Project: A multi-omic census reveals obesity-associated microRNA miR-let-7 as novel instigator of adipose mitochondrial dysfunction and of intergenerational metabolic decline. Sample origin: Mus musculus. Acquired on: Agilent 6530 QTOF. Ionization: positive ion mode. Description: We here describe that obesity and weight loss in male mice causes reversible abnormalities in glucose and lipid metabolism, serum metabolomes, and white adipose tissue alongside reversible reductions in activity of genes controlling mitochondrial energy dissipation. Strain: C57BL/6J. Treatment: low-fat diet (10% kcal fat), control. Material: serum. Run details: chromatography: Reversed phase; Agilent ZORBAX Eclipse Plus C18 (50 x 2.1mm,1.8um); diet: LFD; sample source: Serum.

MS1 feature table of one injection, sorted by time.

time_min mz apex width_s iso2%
4.39 308.962 2.3e3 3 -
4.39 257.102 1.9e3 3 -
4.39 309.031 1.4e3 1 -
4.39 268.119 1.3e3 2 -
4.39 385.764 1.1e3 2 -
4.39 217.107 7.9e2 2 -
4.39 491.209 7.0e2 2 -
4.39 134.060 4.1e3 2 -
4.39 156.042 1.5e3 4 -
4.39 292.991 1.3e3 3 -
4.40 114.127 3.5e3 2 -
4.40 105.034 1.9e3 3 -
4.40 257.981 1.9e3 2 -
4.40 349.990 1.5e3 3 -
4.40 238.107 1.2e3 5 -
4.41 358.184 3.9e3 2 -
4.41 737.333 2.2e3 2 -
4.41 380.162 2.0e3 2 -
4.41 377.157 1.3e3 2 -
4.41 362.240 1.3e3 1 -
4.41 340.256 1.1e3 2 -
4.41 732.378 2.4e3 2 -
4.41 306.139 1.8e3 3 -
4.41 358.681 1.1e3 2 -
4.41 370.167 9.6e2 2 -
4.41 77.039 8.7e2 4 -
4.41 171.101 7.0e2 3 -
4.42 258.167 1.3e3 2 -
4.42 345.151 1.1e3 3 -
4.42 183.099 9.8e2 7 -
4.42 715.353 9.7e2 3 -
4.42 145.046 9.6e2 5 -
4.42 310.129 7.5e2 2 -
4.42 473.197 3.8e3 2 -
4.42 467.191 2.7e3 3 -
4.42 429.231 2.7e3 2 -
4.42 535.602 2.3e3 2 -
4.42 175.035 1.7e3 2 -
4.42 267.043 1.5e3 4 -
4.42 242.061 1.3e3 3 -
4.42 813.893 1.1e3 2 -
4.42 334.220 9.7e2 2 -
4.42 376.142 9.7e2 3 -
4.42 419.315 7.5e2 12 -
4.42 344.228 6.9e2 3 -
4.43 280.154 1.5e3 3 -
4.43 626.300 8.7e2 2 -
4.43 213.109 1.3e3 5 -
4.43 277.098 1.0e3 2 -
4.43 261.983 9.8e2 2 -
4.43 512.918 9.0e2 3 -
4.44 319.172 3.3e3 1 -
4.44 297.190 1.5e3 2 -
4.44 146.981 8.4e2 14 -
4.44 331.138 8.3e2 2 -
4.44 459.281 1.9e3 3 -
4.44 226.145 1.4e3 1 -
4.44 723.366 1.3e3 2 -
4.44 332.207 9.2e2 3 -
4.44 97.064 9.1e2 2 -
4.45 380.190 2.2e3 3 -
4.45 217.126 1.1e3 4 -
4.45 223.990 9.3e2 14 -
4.45 391.184 4.2e3 3 -
4.45 465.195 9.5e2 3 -
4.45 374.223 8.7e2 2 -
4.45 110.015 8.7e2 7 -
4.45 109.075 7.5e2 13 -
4.45 781.362 7.4e2 2 -
4.46 117.091 3.1e3 5 -
4.46 430.228 2.4e3 2 -
4.46 302.193 8.3e2 4 -
4.47 298.128 2.5e3 2 -
4.47 519.117 2.2e3 2 -
4.47 59.052 1.9e3 4 -
4.47 435.185 1.7e3 2 -
4.47 231.100 1.7e3 5 -
4.47 178.122 1.2e3 11 -
4.47 102.127 1.1e3 23 -
4.47 175.131 1.1e3 3 -
4.47 171.098 9.3e2 5 -
4.47 89.008 7.3e2 1 -
4.48 125.986 3.2e3 31 -
4.48 275.107 2.3e3 2 -
4.48 146.979 1.0e3 3 -
4.48 167.014 1.2e3 17 -
4.48 188.074 6.9e2 2 -
4.49 115.075 1.8e3 3 -
4.49 224.153 1.4e3 2 -
4.49 473.262 1.3e3 1 -
4.49 204.125 1.3e3 2 -
4.49 410.719 4.0e3 2 -
4.49 413.196 2.8e3 3 -
4.49 333.153 1.8e3 2 -
4.49 757.659 1.3e3 3 -
4.50 883.284 3.1e3 2 -
4.50 883.615 2.1e3 3 -
4.50 599.339 1.8e3 2 -
4.50 883.118 1.6e3 3 -
4.50 757.237 9.9e2 3 -
